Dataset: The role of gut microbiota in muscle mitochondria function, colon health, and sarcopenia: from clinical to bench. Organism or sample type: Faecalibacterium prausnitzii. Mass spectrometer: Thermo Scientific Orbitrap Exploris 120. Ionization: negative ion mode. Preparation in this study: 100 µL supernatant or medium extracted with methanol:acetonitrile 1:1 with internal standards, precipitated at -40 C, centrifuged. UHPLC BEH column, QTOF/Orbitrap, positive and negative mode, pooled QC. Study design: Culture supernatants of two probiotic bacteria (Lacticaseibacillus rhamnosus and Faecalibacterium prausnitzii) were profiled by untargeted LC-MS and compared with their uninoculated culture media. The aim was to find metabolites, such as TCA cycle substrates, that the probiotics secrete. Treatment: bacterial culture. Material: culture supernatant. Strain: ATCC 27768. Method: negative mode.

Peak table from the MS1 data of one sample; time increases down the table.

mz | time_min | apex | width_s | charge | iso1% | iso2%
267.1 | 3.59 | 1.7e6 | 4 | - | - | -
174.1 | 3.59 | 9.5e5 | 5 | - | - | -
757.4 | 3.59 | 9.2e5 | 3 | 1 | 38 | -
419.7 | 3.59 | 8.3e5 | 2 | - | - | -
168.0 | 3.59 | 8.0e5 | 3 | - | - | -
230.1 | 3.59 | 8.0e5 | 5 | - | - | -
577.3 | 3.59 | 5.3e5 | 5 | - | - | -
383.2 | 3.59 | 4.7e5 | 3 | - | - | -
635.3 | 3.59 | 4.3e5 | 7 | - | - | -
421.7 | 3.59 | 3.9e5 | 3 | - | - | -
214.0 | 3.59 | 3.6e5 | 3 | - | - | -
495.2 | 3.59 | 3.4e5 | 9 | - | - | -
991.5 | 3.59 | 3.2e5 | 3 | 1 | 74 | -
794.4 | 3.59 | 3.2e5 | 5 | - | - | -
683.4 | 3.59 | 3.1e5 | 7 | 1 | 63 | -
466.2 | 3.59 | 2.8e5 | 7 | - | - | -
495.7 | 3.59 | 2.6e5 | 3 | - | - | -
486.3 | 3.59 | 2.5e5 | 5 | - | - | -
553.3 | 3.59 | 2.3e5 | 5 | - | - | -
564.2 | 3.59 | 2.1e5 | 3 | - | - | -
619.3 | 3.59 | 2.0e5 | 8 | - | - | -
432.2 | 3.59 | 1.8e5 | 7 | - | - | -
154.1 | 3.59 | 1.6e5 | 6 | - | - | -
844.4 | 3.59 | 1.5e5 | 3 | - | - | -
309.1 | 3.60 | 2.0e6 | 3 | - | - | -
217.0 | 3.60 | 1.0e6 | 3 | - | - | -
276.1 | 3.60 | 6.7e5 | 4 | - | - | -
100.0 | 3.60 | 6.2e5 | 3 | - | - | -
568.3 | 3.60 | 5.4e5 | 3 | - | - | -
300.1 | 3.60 | 5.1e5 | 5 | - | - | -
401.2 | 3.60 | 4.4e5 | 9 | 1 | 28 | -
166.0 | 3.60 | 4.2e5 | 3 | - | - | -
324.1 | 3.60 | 3.9e5 | 3 | - | - | -
648.3 | 3.60 | 3.1e5 | 3 | 1 | 54 | -
794.9 | 3.60 | 3.0e5 | 5 | - | - | -
85.0 | 3.60 | 2.7e5 | 19 | - | - | -
312.1 | 3.60 | 2.4e5 | 4 | - | - | -
426.2 | 3.60 | 2.3e5 | 8 | - | - | -
360.2 | 3.61 | 2.5e6 | 4 | - | - | -
414.2 | 3.61 | 1.8e6 | 3 | - | - | -
457.2 | 3.61 | 1.2e6 | 7 | - | - | -
236.1 | 3.61 | 7.2e5 | 4 | - | - | -
307.1 | 3.61 | 5.2e5 | 4 | - | - | -
329.1 | 3.61 | 4.8e5 | 7 | - | - | -
239.1 | 3.61 | 4.4e5 | 5 | - | - | -
676.8 | 3.61 | 4.0e5 | 3 | - | - | -
254.1 | 3.61 | 3.2e5 | 3 | - | - | -
767.4 | 3.61 | 3.0e5 | 3 | - | - | -
381.2 | 3.61 | 3.0e5 | 7 | - | - | -
506.2 | 3.61 | 2.4e5 | 5 | - | - | -
884.4 | 3.61 | 2.2e5 | 3 | 1 | 84 | -
1126.6 | 3.61 | 1.7e5 | 3 | - | - | -
228.1 | 3.62 | 2.8e6 | 3 | 1 | 10 | -
218.1 | 3.62 | 1.9e6 | 3 | - | - | -
367.1 | 3.62 | 1.8e6 | 5 | 1 | 17 | -
676.3 | 3.62 | 1.6e6 | 5 | - | - | -
672.3 | 3.62 | 9.6e5 | 3 | 1 | 56 | -
282.1 | 3.62 | 8.9e5 | 3 | - | - | -
303.1 | 3.62 | 8.7e5 | 5 | - | - | -
775.4 | 3.62 | 7.5e5 | 3 | 1 | 37 | -
347.2 | 3.62 | 7.4e5 | 6 | - | - | -
431.2 | 3.62 | 6.4e5 | 7 | - | - | -
713.3 | 3.62 | 6.1e5 | 3 | 1 | 43 | -
366.1 | 3.62 | 4.5e5 | 5 | - | - | -
175.0 | 3.62 | 4.1e5 | 3 | - | - | -
801.9 | 3.62 | 3.6e5 | 3 | 1 | 45 | -
868.8 | 3.62 | 2.8e5 | 5 | - | - | -
787.4 | 3.62 | 2.3e5 | 5 | - | - | -
494.7 | 3.62 | 2.3e5 | 3 | - | - | -
507.2 | 3.62 | 2.2e5 | 3 | - | - | -
786.9 | 3.62 | 2.1e5 | 8 | - | - | -
1082.5 | 3.62 | 1.5e5 | 3 | - | - | -
305.6 | 3.63 | 2.2e6 | 3 | - | - | -
427.2 | 3.63 | 2.1e6 | 3 | - | - | -
348.1 | 3.63 | 1.7e6 | 3 | - | - | -
375.7 | 3.63 | 1.2e6 | 3 | - | - | -
263.1 | 3.63 | 1.2e6 | 4 | - | - | -
209.1 | 3.63 | 1.1e6 | 6 | - | - | -
541.2 | 3.63 | 6.8e5 | 8 | - | - | -
306.1 | 3.63 | 6.5e5 | 3 | - | - | -
329.2 | 3.63 | 5.8e5 | 3 | - | - | -
384.2 | 3.63 | 5.3e5 | 2 | - | - | -
545.2 | 3.63 | 4.9e5 | 3 | 1 | 49 | -
374.2 | 3.63 | 4.6e5 | 7 | - | - | -
802.4 | 3.63 | 4.0e5 | 4 | - | - | -
271.1 | 3.63 | 3.9e5 | 3 | - | - | -
183.0 | 3.63 | 3.8e5 | 5 | - | - | -
739.4 | 3.63 | 3.4e5 | 3 | - | - | -
588.3 | 3.63 | 3.3e5 | 6 | - | - | -
869.5 | 3.63 | 3.3e5 | 3 | - | - | -
283.3 | 3.63 | 3.0e5 | 5 | - | - | -
1083.5 | 3.63 | 2.5e5 | 3 | - | - | -
463.2 | 3.63 | 2.2e5 | 3 | - | - | -
657.3 | 3.63 | 2.2e5 | 4 | - | - | -
1083.0 | 3.63 | 2.1e5 | 4 | - | - | -
481.2 | 3.63 | 1.9e5 | 3 | - | - | -
669.3 | 3.63 | 1.8e5 | 3 | - | - | -
448.2 | 3.63 | 1.8e5 | 3 | - | - | -
810.4 | 3.63 | 1.5e5 | 5 | - | - | -
404.7 | 3.63 | 1.5e5 | 5 | - | - | -
